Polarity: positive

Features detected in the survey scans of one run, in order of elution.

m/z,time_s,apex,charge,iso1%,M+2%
286.180,163,8.1e0,-,-,-
281.154,164,3.5e1,-,-,-
158.086,164,1.5e1,-,-,-
143.956,164,8.1e0,-,-,-
128.956,164,4.2e1,-,-,-
331.200,164,1.3e1,-,-,-
111.985,164,1.0e1,-,-,-
112.964,165,1.5e1,-,-,-
145.947,165,8.2e0,-,-,-
110.019,165,8.0e0,-,-,-
185.127,166,1.5e1,-,-,-
308.093,166,3.8e1,-,-,-
159.029,166,3.4e1,-,-,-
254.094,166,1.6e1,-,-,-
143.116,167,1.2e1,-,-,-
516.226,167,2.2e1,-,-,-
110.015,167,1.2e1,-,-,-
114.967,168,1.1e1,-,-,-
417.236,169,1.0e1,-,-,-
157.998,169,1.3e1,-,-,-
231.971,171,1.4e1,-,-,-
143.119,172,1.4e1,-,-,-
110.018,172,9.1e0,-,-,-
112.018,173,1.0e1,-,-,-
111.018,173,2.6e1,-,-,-
100.509,173,1.1e1,-,-,-
231.168,174,4.1e1,-,-,-
130.966,174,3.5e1,-,-,-
363.170,174,2.1e1,-,-,-
114.972,174,1.9e1,-,-,-
360.218,175,1.9e1,-,-,-
145.932,175,1.6e1,-,-,-
433.203,175,8.1e0,-,-,-
335.111,176,2.8e1,-,-,-
182.976,176,9.1e0,-,-,-
135.104,176,3.4e1,-,-,-
115.965,176,9.6e0,-,-,-
130.063,178,1.7e1,-,-,-
107.071,178,7.5e0,-,-,-
111.021,179,3.0e1,-,-,-
